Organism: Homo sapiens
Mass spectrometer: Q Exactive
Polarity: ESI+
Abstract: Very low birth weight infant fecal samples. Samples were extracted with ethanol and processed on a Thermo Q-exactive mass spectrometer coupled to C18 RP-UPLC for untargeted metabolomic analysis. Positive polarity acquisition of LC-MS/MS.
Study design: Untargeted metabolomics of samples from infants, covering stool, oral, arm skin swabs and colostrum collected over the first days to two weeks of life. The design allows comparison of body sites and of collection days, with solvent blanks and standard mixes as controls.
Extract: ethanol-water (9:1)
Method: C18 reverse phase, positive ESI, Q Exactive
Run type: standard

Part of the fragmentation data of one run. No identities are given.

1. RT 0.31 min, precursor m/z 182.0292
abundant, >30%: 113.9638 159.0134. less abundant, 5-30%: 116.9663 130.9820 131.9743 141.9588 144.9977 156.9978 159.9694 160.0139.

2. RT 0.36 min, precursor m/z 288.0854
abundant, >30%: 288.0861. less abundant, 5-30%: 90.9767 198.0915 226.0858 242.0811 258.9447 276.9545. low abundance, <5%: 216.1015 270.1341 271.1344.

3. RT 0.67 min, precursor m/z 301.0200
abundant, >30%: 221.0592. less abundant, 5-30%: 185.0821 186.0903 204.0325 214.0869 222.0631.

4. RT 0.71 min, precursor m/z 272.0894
abundant, >30%: 272.0894. less abundant, 5-30%: 57.0702 69.0890 83.0860 84.9601 91.0666 192.9111 210.9210 220.9077 248.8994.

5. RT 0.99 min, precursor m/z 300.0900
abundant, >30%: 238.0862 282.0760 300.0860. less abundant, 5-30%: 95.0857 115.9620 117.8448 179.0549 212.1078 256.0960 283.0785.

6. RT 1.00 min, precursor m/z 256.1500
abundant, >30%: 89.0598 133.0860 140.0682 239.1489. less abundant, 5-30%: 84.9598 176.9385 204.9338 232.9273 240.1525 250.9379.

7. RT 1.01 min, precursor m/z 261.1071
abundant, >30%: 237.9081 261.1083. less abundant, 5-30%: 57.0704 232.0721.

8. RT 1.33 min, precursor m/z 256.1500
abundant, >30%: 140.0683. less abundant, 5-30%: 84.9598 158.9282 176.9388 204.9327 213.9239 232.9277 250.9389. low abundance, <5%: 57.0705 81.0701.

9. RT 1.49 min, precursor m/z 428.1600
abundant, >30%: 178.0867. less abundant, 5-30%: 83.0495 87.0445 177.0784 179.0907 210.1158 222.7449 384.1675 428.1559.

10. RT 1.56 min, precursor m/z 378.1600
abundant, >30%: 228.1021. less abundant, 5-30%: 188.1072 229.1067 288.1232 302.1387. low abundance, <5%: 316.1560.

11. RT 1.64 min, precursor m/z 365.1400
abundant, >30%: 206.1178 365.1368. less abundant, 5-30%: 191.0949. low abundance, <5%: 153.0548 312.9358.

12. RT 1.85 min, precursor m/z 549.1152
abundant, >30%: 204.0439 279.0908. less abundant, 5-30%: 108.0445 124.0871 156.0116 280.0936.

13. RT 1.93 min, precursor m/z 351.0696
abundant, >30%: 173.0948 205.0847 351.0693. less abundant, 5-30%: 90.9769 226.1073. low abundance, <5%: 187.0985 206.0874 274.7519.

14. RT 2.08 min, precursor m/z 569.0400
abundant, >30%: 156.0115 285.0206. less abundant, 5-30%: 92.0496 108.0445 286.0229. low abundance, <5%: 157.0142.

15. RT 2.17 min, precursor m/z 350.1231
abundant, >30%: 90.9767 350.1239. less abundant, 5-30%: 82.9451 83.0489 140.0676 176.1070 204.1034 222.1118 250.1078. low abundance, <5%: 177.1096.

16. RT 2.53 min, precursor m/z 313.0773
abundant, >30%: 108.0444 156.0115 156.0770 157.0151 157.0809 158.0069 313.0775. less abundant, 5-30%: 92.0495 109.0478 246.1064.

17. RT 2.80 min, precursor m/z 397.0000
abundant, >30%: 204.0327 220.0271 267.9946. less abundant, 5-30%: 83.0493 110.0039 180.0325 205.0361 397.0038. low abundance, <5%: 57.9022.

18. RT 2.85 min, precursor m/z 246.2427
abundant, >30%: 124.0871 246.2428. less abundant, 5-30%: 87.0443 101.0599 172.0967 186.1123 227.1835. low abundance, <5%: 88.0758 228.2321.

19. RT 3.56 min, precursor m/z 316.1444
abundant, >30%: 269.1000. less abundant, 5-30%: 268.0967 270.1025 287.1104.

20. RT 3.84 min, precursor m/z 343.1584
abundant, >30%: 105.0336 163.0755. less abundant, 5-30%: 80.9482 95.0856 106.0372 164.0790.

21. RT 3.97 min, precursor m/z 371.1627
abundant, >30%: 124.0869 371.1628. less abundant, 5-30%: 73.0286 90.9772 140.0685 264.9651 275.1693 331.0329.

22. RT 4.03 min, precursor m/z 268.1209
abundant, >30%: 98.9843. less abundant, 5-30%: 87.0442 101.0598 155.0467 172.0971 186.1126. low abundance, <5%: 57.0705.

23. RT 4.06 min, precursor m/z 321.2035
abundant, >30%: 321.2035. less abundant, 5-30%: 109.1017 275.1974. low abundance, <5%: 97.0647 184.1498.

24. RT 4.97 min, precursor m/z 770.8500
abundant, >30%: 90.9767 158.9643 226.9516. less abundant, 5-30%: 362.9248 595.7551. low abundance, <5%: 131.0554 175.8476 286.7012 565.4470.

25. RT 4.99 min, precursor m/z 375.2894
abundant, >30%: 375.2879. less abundant, 5-30%: 90.9768. low abundance, <5%: 87.0443 125.9313 158.9649 294.9032 326.8626.

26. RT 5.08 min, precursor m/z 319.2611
abundant, >30%: 113.0599 184.8891 319.2611. less abundant, 5-30%: 55.0183 114.0632.

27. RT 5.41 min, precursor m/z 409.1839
abundant, >30%: 57.0704 116.0530 172.1156. less abundant, 5-30%: 59.9907 173.1191 204.0877. low abundance, <5%: 55.0547 89.0421.

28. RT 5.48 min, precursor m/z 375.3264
abundant, >30%: 375.3257. less abundant, 5-30%: 57.0703 80.9479 81.0699 90.9768 95.0858 121.1013 148.9827 149.0592 267.2342.

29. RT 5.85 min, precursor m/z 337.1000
abundant, >30%: 337.1016. less abundant, 5-30%: 57.0704 71.0860 73.0286 81.0699 85.0285 97.0286 171.0685 303.2340.

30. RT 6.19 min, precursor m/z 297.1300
abundant, >30%: 297.1306. less abundant, 5-30%: 87.0441 161.0177 277.9181 279.2327. low abundance, <5%: 51.0438.

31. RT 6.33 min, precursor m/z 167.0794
abundant, >30%: 124.0871 167.0796. less abundant, 5-30%: 87.0442 125.0712 125.0824 125.0907. low abundance, <5%: 150.0661.

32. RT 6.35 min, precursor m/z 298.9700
abundant, >30%: 162.9981. less abundant, 5-30%: 89.0598 90.9767 135.0028 184.8887 231.0971. low abundance, <5%: 87.0440 133.0862.

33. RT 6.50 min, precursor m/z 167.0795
abundant, >30%: 87.0442 124.0870 167.0793. less abundant, 5-30%: 125.0710 125.0823 125.0905.

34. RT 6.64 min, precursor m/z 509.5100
abundant, >30%: 254.2475 282.2787. less abundant, 5-30%: 90.9769 226.2167 253.2645 255.2513 271.2745 281.2950 283.2807 299.3050.

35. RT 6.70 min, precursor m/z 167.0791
abundant, >30%: 87.0442 124.0870 167.0795. less abundant, 5-30%: 125.0713 125.0824 125.0906. low abundance, <5%: 88.0475 150.0666.

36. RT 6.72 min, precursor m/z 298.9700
abundant, >30%: 162.9980. less abundant, 5-30%: 89.0598 90.9768 135.0028 184.8890.

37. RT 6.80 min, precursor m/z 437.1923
abundant, >30%: 437.1945. less abundant, 5-30%: 57.0703 85.1013 89.0599 90.9764 107.9672 133.0856 148.9826 434.0182.

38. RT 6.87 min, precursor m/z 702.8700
abundant, >30%: 90.9767 158.9642 226.9519. less abundant, 5-30%: 362.9283. low abundance, <5%: 87.0445 132.0307 294.9407 481.4497.

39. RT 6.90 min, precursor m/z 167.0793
abundant, >30%: 87.0442 124.0870 167.0795. less abundant, 5-30%: 125.0711 125.0823 125.0906.

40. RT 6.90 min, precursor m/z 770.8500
abundant, >30%: 90.9768 158.9644 226.9514. less abundant, 5-30%: 362.9266 475.1893. low abundance, <5%: 122.9842 250.8403.

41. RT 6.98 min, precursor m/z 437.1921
abundant, >30%: 437.1928. less abundant, 5-30%: 57.0704 87.0652 89.0599 90.9769 147.0127 148.9821 216.9218 216.9696 421.3444.

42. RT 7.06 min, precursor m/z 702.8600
abundant, >30%: 90.9767 158.9644 226.9515. less abundant, 5-30%: 362.9261. low abundance, <5%: 59.0496.

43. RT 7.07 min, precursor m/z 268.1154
abundant, >30%: 87.0442 90.9767 101.0598 172.0971 186.1127. less abundant, 5-30%: 158.9645 173.1003 187.1160 268.1166. low abundance, <5%: 208.0949.

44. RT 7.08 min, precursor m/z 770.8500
abundant, >30%: 90.9767 158.9643 226.9517. less abundant, 5-30%: 362.9280. low abundance, <5%: 488.2968 544.7335 670.3648 714.2087.

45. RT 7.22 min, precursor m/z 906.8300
abundant, >30%: 158.9641 226.9519. less abundant, 5-30%: 54.0101 70.0808 90.9766 190.9732 228.9475 362.9271 430.9088.

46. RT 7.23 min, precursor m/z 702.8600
abundant, >30%: 90.9768 158.9643 226.9519. less abundant, 5-30%: 227.9539 362.9266.

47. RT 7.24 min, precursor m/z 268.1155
abundant, >30%: 87.0442 90.9767 101.0598 172.0970 186.1127. less abundant, 5-30%: 98.9845 158.9644 173.1009 187.1161 268.1158.

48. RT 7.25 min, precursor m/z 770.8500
abundant, >30%: 90.9767 158.9642 226.9519. less abundant, 5-30%: 362.9280.

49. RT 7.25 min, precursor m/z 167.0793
abundant, >30%: 87.0442 124.0871 167.0796. less abundant, 5-30%: 125.0713 125.0824 125.0908.

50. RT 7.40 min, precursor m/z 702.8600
abundant, >30%: 90.9767 158.9642 226.9517. less abundant, 5-30%: 362.9266.

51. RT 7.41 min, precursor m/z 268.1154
abundant, >30%: 87.0442 90.9767 101.0598 172.0969 186.1126. less abundant, 5-30%: 98.9842 158.9642 173.1006 187.1161 268.1155.

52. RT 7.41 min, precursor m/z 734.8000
abundant, >30%: 90.9768 158.9641 226.9517. less abundant, 5-30%: 233.8267. low abundance, <5%: 202.0788 227.9550 286.1580 327.0470 506.7723 600.0701.

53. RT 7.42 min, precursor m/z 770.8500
abundant, >30%: 90.9768 158.9641 226.9516. less abundant, 5-30%: 362.9265. low abundance, <5%: 430.9143.

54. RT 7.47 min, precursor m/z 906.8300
abundant, >30%: 158.9642 226.9516. less abundant, 5-30%: 90.9768 362.9266 408.2656 430.9154 583.2285 630.3671. low abundance, <5%: 69.0177 81.0919.

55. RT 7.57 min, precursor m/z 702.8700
abundant, >30%: 90.9767 158.9643 226.9519. less abundant, 5-30%: 362.9265.

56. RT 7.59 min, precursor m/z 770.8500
abundant, >30%: 90.9767 158.9644 226.9519. less abundant, 5-30%: 362.9276.

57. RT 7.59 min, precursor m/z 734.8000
abundant, >30%: 90.9768 158.9641 226.9513. less abundant, 5-30%: 362.9278 367.8625 372.3928 433.3248 455.1021 513.4459. low abundance, <5%: 135.1618.

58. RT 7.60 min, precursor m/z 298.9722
abundant, >30%: 162.9980. less abundant, 5-30%: 90.9768 135.0029 184.8884. low abundance, <5%: 164.0017.

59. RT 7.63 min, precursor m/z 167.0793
abundant, >30%: 87.0442 124.0871 167.0795. less abundant, 5-30%: 125.0711 125.0823 125.0906. low abundance, <5%: 84.0446 109.0764.

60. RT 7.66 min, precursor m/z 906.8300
abundant, >30%: 90.9768 158.9642 226.9519. less abundant, 5-30%: 362.9271 430.9128.
